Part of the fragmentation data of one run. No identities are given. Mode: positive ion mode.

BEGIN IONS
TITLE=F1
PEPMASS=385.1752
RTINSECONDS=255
385.1759 100
255.1131 19
131.0889 9
130.0722 9
180.1001 7
383.2772 6
367.1601 6
157.0793 5
377.0539 5
95.0929 5
END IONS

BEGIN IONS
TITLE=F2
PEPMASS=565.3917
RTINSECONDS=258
565.3915 100
158.0947 15
175.1195 8
563.3465 8
116.0735 7
192.1071 6
176.1239 6
147.1205 5
181.0942 4
159.0988 4
END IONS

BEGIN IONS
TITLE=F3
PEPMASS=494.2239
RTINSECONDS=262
184.0755 100
202.0832 27
494.2232 15
120.0843 9
116.0746 7
491.3345 7
355.0780 6
328.1577 5
327.1659 5
168.0991 5
END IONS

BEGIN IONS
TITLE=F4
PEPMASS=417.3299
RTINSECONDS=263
417.3299 100
289.0962 100
228.1552 91
242.1743 86
180.1025 62
382.2988 62
290.0985 60
345.0863 54
105.0743 45
401.1421 45
END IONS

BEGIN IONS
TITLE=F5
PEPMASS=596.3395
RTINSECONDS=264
227.1172 100
345.1748 70
468.2440 48
322.1876 42
594.3287 31
469.2476 30
350.1887 30
470.2614 27
351.1829 27
228.1226 26
END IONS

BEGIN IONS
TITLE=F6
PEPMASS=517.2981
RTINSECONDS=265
227.1773 100
263.1380 32
116.0758 26
255.1712 17
180.0953 15
208.0702 13
120.0868 13
515.2762 12
219.0748 11
369.1879 11
END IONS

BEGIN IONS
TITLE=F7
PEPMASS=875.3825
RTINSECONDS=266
875.3826 100
594.3432 25
593.3391 21
227.1758 14
213.1265 11
375.2510 10
229.1645 10
469.2628 9
172.0778 9
204.0854 9
END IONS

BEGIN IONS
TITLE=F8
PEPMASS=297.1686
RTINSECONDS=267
285.1591 100
124.0784 91
110.0631 54
164.0722 49
126.0967 46
211.1229 40
125.0850 35
180.1045 31
212.1302 31
271.1425 28
END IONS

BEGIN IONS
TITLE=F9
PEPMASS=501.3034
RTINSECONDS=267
245.1652 100
217.1704 52
98.1020 25
273.1602 24
116.0746 17
134.0999 14
132.0833 14
218.1732 13
246.1659 11
228.0492 9
END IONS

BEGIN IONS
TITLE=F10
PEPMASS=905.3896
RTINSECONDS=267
905.3903 100
593.3348 12
591.3118 5
903.3588 3
261.1610 3
594.3387 3
263.1354 2
489.2981 2
615.3231 2
237.1454 2
END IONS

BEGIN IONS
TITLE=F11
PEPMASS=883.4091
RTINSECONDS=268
617.2471 100
618.2490 43
323.0906 41
439.1886 26
589.2538 23
493.1961 12
324.0949 12
619.2499 11
590.2528 11
615.2289 10
END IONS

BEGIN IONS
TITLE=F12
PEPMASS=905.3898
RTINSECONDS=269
905.3944 100
303.1700 15
594.3459 13
903.3825 12
173.0905 10
175.1186 10
485.2600 9
215.1413 8
180.1005 8
593.3367 8
END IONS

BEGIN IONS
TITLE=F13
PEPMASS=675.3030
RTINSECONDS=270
383.1259 100
180.1030 71
384.1299 17
470.2570 14
181.1076 11
186.0764 5
303.1716 5
372.1515 5
305.1806 4
300.1759 4
END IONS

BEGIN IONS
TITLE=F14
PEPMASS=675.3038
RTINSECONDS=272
180.1031 100
383.1278 80
384.1328 22
470.2599 16
672.3951 11
213.1245 10
305.1829 10
673.3163 10
471.2576 9
263.1345 9
END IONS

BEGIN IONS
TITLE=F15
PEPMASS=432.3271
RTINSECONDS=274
118.0907 100
119.0925 20
126.1308 16
95.0923 16
242.1215 14
159.1195 14
253.1938 13
369.1953 11
161.1336 11
109.1062 11
END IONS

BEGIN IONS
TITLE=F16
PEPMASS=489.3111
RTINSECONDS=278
351.1772 100
162.1142 88
123.0468 84
247.0830 66
181.0907 60
177.0557 57
95.0907 56
253.1895 56
471.2995 54
229.1587 53
END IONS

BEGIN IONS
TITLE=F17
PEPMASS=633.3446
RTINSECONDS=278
264.1242 100
377.2013 61
405.1972 22
329.1490 21
265.1223 14
116.0761 12
378.2019 9
180.1011 8
631.4045 7
202.0869 7
END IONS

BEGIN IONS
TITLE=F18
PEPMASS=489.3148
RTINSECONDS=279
489.3115 100
471.3082 22
157.1056 15
247.0860 12
349.1653 12
472.3075 12
487.2795 11
229.1208 10
166.0924 10
171.1226 10
END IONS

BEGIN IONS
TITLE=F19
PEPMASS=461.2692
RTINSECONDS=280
389.2504 100
461.2697 35
390.2541 30
136.0601 10
459.2798 9
151.1195 8
109.1028 8
93.0739 7
145.1022 6
177.0602 6
END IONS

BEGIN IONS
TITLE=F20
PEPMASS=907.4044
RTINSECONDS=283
907.4067 100
303.1678 12
299.1442 10
180.1046 9
419.1444 9
199.1850 6
304.1991 6
177.0519 6
291.1691 6
516.2912 6
END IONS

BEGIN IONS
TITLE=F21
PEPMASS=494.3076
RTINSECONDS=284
180.1037 100
204.0677 82
312.1958 32
369.1437 22
146.0629 20
258.1822 18
330.2062 16
190.0515 16
313.1851 15
176.0718 14
END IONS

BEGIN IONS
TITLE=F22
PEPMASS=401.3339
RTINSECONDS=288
228.0468 100
384.3042 18
116.0743 14
121.1043 14
366.3169 12
191.0826 12
173.0955 12
107.0912 11
317.2095 11
192.0816 10
END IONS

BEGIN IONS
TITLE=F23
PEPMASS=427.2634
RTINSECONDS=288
427.2610 100
355.2674 14
107.0546 14
125.1003 11
118.0893 10
425.2469 10
308.0678 9
323.1961 9
410.2208 9
159.0846 8
END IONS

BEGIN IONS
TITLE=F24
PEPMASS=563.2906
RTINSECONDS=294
225.1620 100
116.0737 74
181.1313 47
263.1390 45
273.1631 35
253.1573 35
120.0841 33
209.1297 27
563.2982 22
229.1361 20
END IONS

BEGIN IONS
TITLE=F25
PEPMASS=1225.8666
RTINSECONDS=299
817.5811 100
818.5842 52
373.2720 26
391.2824 22
819.5889 15
409.2929 11
355.2619 8
374.2749 6
392.2863 6
410.2968 4
END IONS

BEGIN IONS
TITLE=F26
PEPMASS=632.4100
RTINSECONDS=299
355.2612 100
431.2755 57
373.2747 47
632.4016 18
356.2629 17
465.2514 16
374.2732 10
432.2845 9
337.2467 9
173.1353 9
END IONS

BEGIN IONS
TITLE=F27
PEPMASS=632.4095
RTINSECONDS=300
355.2597 100
373.2721 97
356.2656 41
632.4134 40
431.2769 40
374.2776 20
159.1193 18
391.2829 13
432.2774 12
357.2680 9
END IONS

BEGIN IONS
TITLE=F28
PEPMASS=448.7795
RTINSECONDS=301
355.2612 100
447.2397 62
356.2632 28
373.2689 18
429.2314 17
159.1186 15
213.1641 14
121.1034 13
173.1308 12
207.1366 11
END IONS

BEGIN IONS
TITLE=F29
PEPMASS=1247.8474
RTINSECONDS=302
431.2755 100
432.2806 35
839.5592 29
429.2636 10
449.2889 8
840.5579 8
426.3203 7
373.2679 6
433.2795 5
427.3271 5
END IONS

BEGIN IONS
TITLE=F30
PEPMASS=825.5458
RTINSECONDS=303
417.2594 100
373.2721 38
355.2602 32
431.2740 30
418.2619 28
432.2741 20
356.2675 15
435.2699 12
374.2795 11
341.2464 9
END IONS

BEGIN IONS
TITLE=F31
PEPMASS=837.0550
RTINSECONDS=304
431.2749 100
432.2791 22
373.2725 18
426.3214 10
391.2837 6
374.2762 6
355.2636 5
429.2594 3
427.3245 3
356.2657 3
END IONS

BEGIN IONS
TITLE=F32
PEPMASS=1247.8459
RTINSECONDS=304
431.2755 100
432.2784 30
839.5633 25
840.5705 14
433.2795 6
373.2690 4
449.2810 4
426.3256 4
841.5722 4
429.2645 4
END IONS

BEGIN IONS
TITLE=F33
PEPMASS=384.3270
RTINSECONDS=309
348.2878 100
365.3126 61
349.2892 31
366.3159 16
135.1209 4
330.2745 4
91.0572 3
109.1052 3
133.1020 3
95.0910 3
END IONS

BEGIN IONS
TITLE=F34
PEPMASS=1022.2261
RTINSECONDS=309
391.2820 100
817.5795 64
373.2719 44
818.5848 35
392.2854 25
374.2745 12
819.5857 10
355.2598 8
393.2878 5
356.2661 3
END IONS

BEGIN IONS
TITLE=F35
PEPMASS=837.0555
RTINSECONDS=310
431.2749 100
432.2783 18
632.4117 11
632.9128 10
426.3197 10
391.2828 6
373.2723 5
633.4164 5
427.3227 3
392.2865 2
END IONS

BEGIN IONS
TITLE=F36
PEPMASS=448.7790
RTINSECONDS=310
447.2387 100
355.2612 45
429.2303 27
373.2722 22
159.1185 14
161.1370 13
356.2661 13
193.1227 9
430.2340 9
121.1052 9
END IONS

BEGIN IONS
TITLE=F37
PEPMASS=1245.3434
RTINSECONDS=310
839.5631 100
836.5559 61
837.0561 58
426.3192 57
840.5610 40
431.2756 34
837.5575 33
817.5849 21
427.3241 19
838.0656 18
END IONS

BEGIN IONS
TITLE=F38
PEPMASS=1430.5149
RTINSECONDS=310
817.5811 100
818.5844 55
819.5840 17
391.2822 9
820.5897 4
373.2722 4
392.2865 3
1225.8770 2
END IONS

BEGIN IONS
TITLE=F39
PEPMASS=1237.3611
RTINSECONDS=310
817.5824 100
839.5618 78
818.5859 56
391.2838 56
840.5657 48
431.2759 32
426.3181 25
373.2739 16
819.5906 14
841.5709 11
END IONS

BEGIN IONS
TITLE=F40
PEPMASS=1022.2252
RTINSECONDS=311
391.2831 100
817.5822 56
373.2722 47
818.5844 30
392.2863 29
374.2755 14
355.2615 9
819.5848 8
613.2794 7
393.2930 5
END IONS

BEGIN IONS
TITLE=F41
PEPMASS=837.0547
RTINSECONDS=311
431.2749 100
432.2782 18
632.4113 14
632.9133 12
426.3197 12
391.2822 8
373.2724 6
633.4146 5
427.3236 3
449.2851 3
END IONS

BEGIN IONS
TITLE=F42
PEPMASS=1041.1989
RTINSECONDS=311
632.4115 100
837.0587 98
632.9145 74
836.5540 72
633.4117 43
837.5577 41
391.2815 41
373.2725 27
838.0614 18
618.2369 17
END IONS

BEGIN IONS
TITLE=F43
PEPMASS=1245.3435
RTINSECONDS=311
839.5645 100
426.3203 53
837.0577 38
431.2758 36
840.5699 36
836.5577 25
837.5624 24
817.5818 18
391.2821 13
427.3237 12
END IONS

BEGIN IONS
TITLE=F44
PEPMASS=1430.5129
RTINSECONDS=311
817.5819 100
818.5814 44
819.5870 13
817.5148 10
839.5472 10
391.2831 10
426.3249 9
820.5901 8
613.2656 7
618.2964 7
END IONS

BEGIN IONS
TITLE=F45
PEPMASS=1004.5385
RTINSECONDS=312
498.2853 100
462.2640 70
499.2887 45
480.2734 40
481.2833 18
596.2595 17
463.2704 11
594.2380 9
482.2800 9
373.2765 8
END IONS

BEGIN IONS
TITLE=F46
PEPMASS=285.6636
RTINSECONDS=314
224.1252 100
215.1215 78
159.1185 58
107.0899 41
206.1163 41
105.0757 40
233.1323 35
269.1063 31
133.1035 29
109.1046 26
END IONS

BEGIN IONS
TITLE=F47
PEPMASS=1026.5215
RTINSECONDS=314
520.2688 100
618.2338 58
521.2712 29
538.2811 22
536.2631 19
391.2760 14
613.2966 13
621.3265 13
539.2748 13
619.2380 13
END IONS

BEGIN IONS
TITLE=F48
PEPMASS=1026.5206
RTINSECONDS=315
520.2700 100
618.2314 47
521.2717 46
538.2808 29
619.2299 29
620.2158 17
373.2685 16
616.2118 15
499.2827 14
621.3235 14
END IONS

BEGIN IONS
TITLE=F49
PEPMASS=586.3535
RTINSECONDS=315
355.2612 100
356.2677 36
345.1457 15
357.2667 12
465.2426 12
187.1461 9
187.1135 9
143.0393 8
328.2012 8
109.1075 8
END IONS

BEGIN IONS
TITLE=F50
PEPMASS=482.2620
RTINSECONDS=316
176.1088 100
289.1905 41
188.1442 39
158.0971 28
169.1354 17
160.0770 16
86.1016 15
177.1118 13
245.1615 10
120.0844 10
END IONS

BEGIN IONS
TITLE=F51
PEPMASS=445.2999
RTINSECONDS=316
445.3051 100
427.2458 18
181.1018 9
429.2324 9
153.1043 8
147.1205 7
253.2023 6
216.1099 6
138.0952 6
193.1249 6
END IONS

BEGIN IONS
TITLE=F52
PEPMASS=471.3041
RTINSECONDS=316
447.2405 100
431.2746 96
465.2497 47
471.3087 43
432.2700 39
448.2410 29
429.2282 28
159.1189 26
355.2669 26
373.2697 21
END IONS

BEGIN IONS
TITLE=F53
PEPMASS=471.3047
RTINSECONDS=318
447.2362 100
431.2741 67
429.2306 42
448.2372 33
159.1194 29
471.3012 26
355.2643 25
161.1316 20
465.2541 20
411.2199 18
END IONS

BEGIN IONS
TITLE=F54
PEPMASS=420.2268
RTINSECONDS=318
295.1421 100
296.1468 28
166.0898 27
130.0675 17
147.0818 10
180.1031 9
235.1282 9
131.0901 9
131.0712 8
246.1616 7
END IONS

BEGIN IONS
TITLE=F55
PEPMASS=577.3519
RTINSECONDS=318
577.3535 100
505.3333 27
465.2515 22
289.1898 17
447.2382 13
575.3117 12
464.2464 12
539.2157 11
303.1703 10
164.0465 9
END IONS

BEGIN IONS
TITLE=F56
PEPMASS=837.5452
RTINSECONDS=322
429.2598 100
431.2742 98
430.2590 25
432.2772 23
373.2747 7
355.2623 7
433.2845 5
449.2849 5
426.3155 4
427.2362 3
END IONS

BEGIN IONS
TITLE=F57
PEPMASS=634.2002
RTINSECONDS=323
536.2316 100
355.2630 25
520.2633 22
502.2554 21
537.2643 20
485.2500 16
481.2459 15
537.2234 14
149.1380 13
447.2452 13
END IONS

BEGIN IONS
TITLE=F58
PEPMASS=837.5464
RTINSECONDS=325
431.2786 100
429.2592 44
430.2631 15
432.2791 12
381.3105 6
355.2569 6
449.2825 6
373.2609 5
149.1377 5
542.2501 5
END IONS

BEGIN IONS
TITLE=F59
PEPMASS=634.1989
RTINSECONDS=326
536.2395 100
520.2737 48
537.2327 43
395.2558 25
502.2623 20
538.2422 17
518.2150 13
255.1658 13
521.2759 13
534.2349 13
END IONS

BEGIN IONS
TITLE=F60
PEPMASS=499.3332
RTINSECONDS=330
499.3360 100
497.3266 24
275.1959 13
162.0566 12
481.3191 11
173.1354 8
161.1326 8
126.0275 8
208.0555 7
313.2096 7
END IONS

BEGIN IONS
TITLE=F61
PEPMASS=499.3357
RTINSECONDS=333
499.3386 100
497.3206 16
337.2598 11
135.1200 9
209.1181 7
481.3387 7
497.2330 7
175.1178 6
210.1384 5
183.1873 5
END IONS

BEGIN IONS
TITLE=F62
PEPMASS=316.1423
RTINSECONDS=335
180.1026 100
240.0522 40
258.0641 32
124.0795 18
222.0426 16
181.1049 14
138.0930 13
242.0663 11
204.0327 9
241.0603 7
END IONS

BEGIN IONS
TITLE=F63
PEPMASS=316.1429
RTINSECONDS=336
180.1024 100
240.0539 25
242.0678 16
181.1064 13
258.0645 12
138.0955 7
204.0282 7
81.0754 6
224.0606 5
206.0431 5
END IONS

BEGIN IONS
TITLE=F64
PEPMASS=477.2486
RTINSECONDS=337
180.1033 100
367.1490 13
242.0672 13
449.2588 12
347.1282 10
431.2472 8
329.1123 8
365.1427 7
349.1380 6
450.2533 6
END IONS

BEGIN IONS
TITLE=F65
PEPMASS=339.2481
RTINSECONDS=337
180.1031 100
242.0709 37
240.0528 32
224.0598 20
258.0632 13
206.0511 13
181.1074 11
222.0449 9
121.0918 9
204.0354 8
END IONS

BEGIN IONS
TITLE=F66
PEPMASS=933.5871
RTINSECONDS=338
617.3304 100
618.3309 34
313.1510 13
615.3091 13
619.3386 12
325.1521 7
616.3174 7
618.2318 6
326.1592 5
315.1693 4
END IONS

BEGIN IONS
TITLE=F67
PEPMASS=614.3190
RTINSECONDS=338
313.1506 100
325.1510 68
315.1679 31
180.1036 27
303.1706 17
202.0859 17
327.1672 16
314.1548 13
462.2635 9
326.1531 7
END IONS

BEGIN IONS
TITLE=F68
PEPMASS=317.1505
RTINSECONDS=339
180.1033 100
242.0700 21
240.0549 20
258.0657 15
138.0961 7
181.1068 7
224.0578 7
124.0781 6
204.0354 4
120.0845 4
END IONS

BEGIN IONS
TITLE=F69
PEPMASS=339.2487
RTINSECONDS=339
180.1031 100
242.0700 45
240.0544 23
206.0499 16
258.0652 14
181.1065 12
224.0582 12
138.0936 11
121.0913 9
124.0783 9
END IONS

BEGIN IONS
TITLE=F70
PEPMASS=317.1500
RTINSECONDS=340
180.1033 100
242.0697 26
240.0528 18
258.0643 15
181.1058 13
124.0791 8
224.0609 8
138.0919 6
204.0347 6
214.0735 5
END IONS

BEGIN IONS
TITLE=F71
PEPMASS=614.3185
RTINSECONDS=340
313.1515 100
325.1510 68
180.1040 29
315.1656 22
303.1710 18
314.1544 18
202.0844 18
326.1529 10
327.1636 9
208.0610 6
END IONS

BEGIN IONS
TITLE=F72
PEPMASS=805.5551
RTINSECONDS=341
413.2643 100
415.2802 38
414.2678 26
416.2817 8
357.2769 5
END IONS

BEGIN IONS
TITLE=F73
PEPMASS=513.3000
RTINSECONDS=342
180.1041 100
303.1683 65
511.3060 48
465.2446 41
510.2578 37
511.2599 28
347.1288 27
365.1346 21
181.1068 19
367.1499 19
END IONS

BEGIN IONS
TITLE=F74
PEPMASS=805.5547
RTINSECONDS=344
413.2653 100
415.2811 44
414.2699 22
416.2853 16
411.2555 11
208.0661 10
431.2815 10
358.2812 9
359.2763 8
357.2664 8
END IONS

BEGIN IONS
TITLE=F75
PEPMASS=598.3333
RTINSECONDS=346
180.1031 100
162.0571 58
208.0609 36
190.0512 26
181.1053 16
303.1699 12
462.2637 10
337.2504 8
355.2634 6
304.1758 5
END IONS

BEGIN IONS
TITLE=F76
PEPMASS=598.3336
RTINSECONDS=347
162.0577 100
208.0619 75
180.1042 57
190.0518 57
163.0613 11
209.0668 10
181.1091 9
462.2678 9
303.1692 8
337.2534 6
END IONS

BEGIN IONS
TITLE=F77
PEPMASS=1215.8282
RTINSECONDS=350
823.5386 100
824.5443 57
821.5182 18
825.5466 11
1215.8300 7
822.5252 5
826.5598 5
431.2762 5
823.4263 4
599.3221 3
END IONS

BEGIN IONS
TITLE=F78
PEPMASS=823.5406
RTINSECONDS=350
431.2747 100
823.5383 94
357.2764 30
432.2844 25
416.2776 22
337.2374 21
467.2590 20
415.2876 17
429.2263 17
413.2825 16
END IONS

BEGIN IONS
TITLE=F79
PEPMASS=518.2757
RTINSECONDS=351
431.2419 100
465.2513 74
447.2384 57
413.2389 53
449.2543 44
467.2679 39
429.2281 33
448.2476 29
450.2607 24
432.2473 21
END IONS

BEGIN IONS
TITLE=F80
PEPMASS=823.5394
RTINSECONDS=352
413.2654 100
435.2448 30
821.5093 20
414.2682 20
431.2764 17
429.2408 16
373.2662 15
397.3090 12
430.2370 12
355.2647 10
END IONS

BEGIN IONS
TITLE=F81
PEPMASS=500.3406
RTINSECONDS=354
500.3394 100
498.3344 11
199.1500 10
337.1980 9
497.2866 9
131.0884 8
149.1348 7
149.0954 7
165.0921 7
107.0926 6
END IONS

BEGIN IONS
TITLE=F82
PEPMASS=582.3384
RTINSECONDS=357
146.0617 100
192.0674 42
174.0559 28
147.0644 9
193.0667 5
126.0253 4
337.2420 4
132.0453 3
162.0548 3
120.0962 3
END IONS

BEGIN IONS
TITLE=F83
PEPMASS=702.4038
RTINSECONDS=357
333.1797 100
644.0157 18
334.1838 12
287.1763 11
474.2656 11
187.1561 8
297.1584 7
364.1635 6
402.2374 6
229.1542 6
END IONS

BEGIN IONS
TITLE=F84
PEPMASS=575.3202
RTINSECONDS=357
271.1796 100
299.1735 29
319.1806 19
172.1162 15
272.1809 15
300.1792 8
206.1009 8
116.0750 8
158.1003 8
124.1132 7
END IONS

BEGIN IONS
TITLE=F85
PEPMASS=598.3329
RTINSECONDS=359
208.0616 100
162.0573 97
190.0499 66
355.2630 38
180.1044 24
163.0615 12
356.2605 11
462.2651 11
209.0635 10
191.0534 8
END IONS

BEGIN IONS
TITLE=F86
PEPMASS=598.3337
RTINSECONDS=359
162.0571 100
208.0616 76
190.0507 54
355.2621 39
356.2647 10
163.0615 10
209.0639 9
180.1027 6
191.0536 5
337.2495 4
END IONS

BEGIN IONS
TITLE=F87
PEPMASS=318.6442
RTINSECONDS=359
282.0284 100
264.0190 32
256.0502 28
300.0397 26
246.0076 19
238.0378 15
199.1477 11
283.0298 10
165.0919 7
220.0294 7
END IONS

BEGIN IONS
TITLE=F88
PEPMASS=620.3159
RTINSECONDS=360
230.0428 100
620.3185 48
413.2647 25
231.0486 12
208.0610 9
355.2593 6
414.2698 6
190.0524 5
540.0063 4
356.2682 3
END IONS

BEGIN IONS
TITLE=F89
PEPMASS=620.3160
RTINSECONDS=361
230.0422 100
620.3184 42
413.2638 26
540.0041 9
231.0459 9
477.9858 5
502.2582 5
414.2693 4
208.0620 4
190.0529 4
END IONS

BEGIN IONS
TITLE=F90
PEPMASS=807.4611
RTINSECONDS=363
437.1905 100
438.1978 22
413.2627 13
356.2630 12
393.2536 10
355.2605 8
394.2608 7
654.2949 7
208.0630 7
428.2129 7
END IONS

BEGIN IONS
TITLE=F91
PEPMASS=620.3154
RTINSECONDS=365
230.0423 100
620.3217 52
540.0021 24
413.2704 17
231.0457 13
395.2577 12
558.0189 8
357.2678 8
477.9854 7
484.2323 7
END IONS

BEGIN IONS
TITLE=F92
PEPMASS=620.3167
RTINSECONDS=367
230.0428 100
620.3223 51
540.0062 49
413.2666 26
484.2498 20
477.9870 18
502.2591 15
231.0414 15
395.2572 14
393.9693 12
END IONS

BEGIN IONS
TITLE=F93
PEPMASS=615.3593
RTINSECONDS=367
208.0619 100
190.0508 38
355.2615 31
162.0561 30
462.2691 26
148.0083 14
209.0644 13
356.2625 12
337.2506 9
502.2658 8
END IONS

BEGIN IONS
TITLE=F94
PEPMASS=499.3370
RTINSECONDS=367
499.3333 100
123.0855 9
175.1542 8
335.1915 7
497.3186 7
400.2559 6
293.1676 6
289.1134 5
271.1825 5
107.0865 5
END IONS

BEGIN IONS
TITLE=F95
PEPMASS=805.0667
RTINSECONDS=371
415.2798 100
357.2775 30
608.4192 25
410.3243 24
608.9203 22
416.2834 17
433.2906 16
375.2879 11
609.4222 10
358.2805 8
END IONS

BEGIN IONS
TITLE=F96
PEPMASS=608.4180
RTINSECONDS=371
357.2769 100
358.2804 29
449.2556 8
467.2681 8
608.4210 6
359.2821 5
339.2670 4
431.2441 3
403.2680 3
412.2723 3
END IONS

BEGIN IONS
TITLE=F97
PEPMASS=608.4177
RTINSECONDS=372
357.2778 100
358.2812 22
449.2548 9
467.2654 6
608.4140 5
339.2681 4
412.2726 3
431.2454 3
450.2572 3
359.2810 2
END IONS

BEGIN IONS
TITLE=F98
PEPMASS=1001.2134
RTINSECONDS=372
608.4183 100
608.9201 82
609.4212 35
805.0696 16
804.5652 15
609.9282 12
357.2762 7
823.5377 6
610.4222 6
805.5712 6
END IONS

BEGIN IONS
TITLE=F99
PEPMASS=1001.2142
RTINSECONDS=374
608.4213 100
608.9227 50
609.4222 46
357.2772 30
607.4108 21
375.2878 19
358.2817 18
609.9216 17
806.0742 15
607.9095 13
END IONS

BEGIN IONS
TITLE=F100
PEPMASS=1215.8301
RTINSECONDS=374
823.5421 100
824.5418 57
825.5463 22
431.2551 15
821.5275 14
822.5234 11
829.5586 6
415.2764 5
827.5572 4
826.5428 3
END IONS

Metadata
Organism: Mus musculus
Instrument: maXis 4G
Study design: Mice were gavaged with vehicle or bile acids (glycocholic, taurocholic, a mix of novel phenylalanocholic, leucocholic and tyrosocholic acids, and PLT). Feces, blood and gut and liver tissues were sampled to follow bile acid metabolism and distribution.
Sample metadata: extract: methanol-water (7:3); time: time point 2; material: feces; treatment: glycocholic acid gavage
Title: Bile acids gavage experiment
MassIVE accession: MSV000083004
